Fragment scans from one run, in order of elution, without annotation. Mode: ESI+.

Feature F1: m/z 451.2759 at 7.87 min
89.064:4 97.106:2 109.101:2 119.086:2 123.119:1 133.089:3 135.120:2 145.105:1 149.063:2 159.121:1 161.135:1 163.114:2 177.111:2 187.150:2 189.168:1 205.163:3 206.165:2 215.149:2 229.161:4 233.158:5 239.153:2 247.173:2 331.221:2 339.277:1 383.343:4 395.211:7 425.351:4 426.342:1 435.338:4 449.261:2 449.299:2 449.330:3 451.276:100

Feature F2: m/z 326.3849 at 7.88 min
109.105:1 184.210:3 186.225:22 187.229:3 326.385:100

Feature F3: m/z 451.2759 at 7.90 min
81.073:2 89.062:8 95.090:2 121.104:2 133.089:8 149.135:3 161.135:2 163.115:2 177.114:3 205.163:4 239.153:3 259.211:2 321.138:2 367.305:2 395.211:6 396.212:3 425.360:2 435.345:2 448.306:3 449.333:5 451.276:100

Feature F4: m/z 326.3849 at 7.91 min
81.073:2 97.104:2 113.098:1 184.210:1 186.226:24 187.231:2 326.385:100

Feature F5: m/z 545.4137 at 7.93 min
81.073:1 209.121:2 233.177:1 311.203:1 313.204:1 331.218:1 337.112:4 367.200:3 371.249:1 389.259:1 429.298:1 447.304:2 505.350:2 543.385:2 545.414:100

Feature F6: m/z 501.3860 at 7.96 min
95.089:1 105.035:1 109.102:1 123.085:1 142.093:1 149.063:1 154.089:2 163.152:1 233.118:1 293.213:1 331.221:2 332.226:1 335.267:1 369.236:1 387.252:1 499.315:1 499.383:3 501.386:100

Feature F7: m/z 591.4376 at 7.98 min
393.359:2 411.370:100 412.374:32 413.378:5 429.381:5 589.441:13

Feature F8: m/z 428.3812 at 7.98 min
85.031:48 95.088:3 111.120:2 144.105:5 145.104:2 147.120:2 157.107:2 267.273:2 311.243:2 311.300:100 312.303:10 369.307:13 370.310:3 381.324:9 382.320:3 393.356:3 411.328:2 411.369:4 428.380:70

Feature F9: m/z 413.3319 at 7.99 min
81.071:4 95.088:3 107.089:2 109.107:3 121.106:2 131.087:2 133.104:2 135.119:2 137.135:2 145.104:3 147.119:4 149.101:2 157.107:6 159.121:2 163.153:2 173.135:4 201.130:2 203.179:1 211.153:2 213.168:2 265.205:1 331.225:3 378.422:2 379.424:2 393.353:3 394.367:2 411.370:30 413.332:100

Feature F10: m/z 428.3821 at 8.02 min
83.089:3 85.031:48 86.033:2 95.087:4 97.105:2 111.119:3 119.091:2 121.103:2 123.119:3 135.120:3 144.105:12 145.105:4 159.118:2 175.115:4 243.178:3 253.199:2 267.274:3 273.227:2 311.301:100 312.245:2 312.304:14 369.306:12 370.310:3 381.323:17 382.330:5 393.361:4 411.372:3 412.367:3 428.382:62

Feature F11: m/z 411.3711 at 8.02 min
95.085:8 107.087:9 109.104:11 123.121:9 135.120:7 147.120:11 149.137:10 157.103:15 159.117:9 161.139:15 211.153:8 322.355:9 378.419:9 411.370:100

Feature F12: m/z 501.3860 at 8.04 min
121.070:1 133.092:1 165.094:1 209.124:1 289.259:1 315.183:2 411.375:1 498.345:1 499.377:5 501.386:100

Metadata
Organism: Homo sapiens
Acquired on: maXis
Preparation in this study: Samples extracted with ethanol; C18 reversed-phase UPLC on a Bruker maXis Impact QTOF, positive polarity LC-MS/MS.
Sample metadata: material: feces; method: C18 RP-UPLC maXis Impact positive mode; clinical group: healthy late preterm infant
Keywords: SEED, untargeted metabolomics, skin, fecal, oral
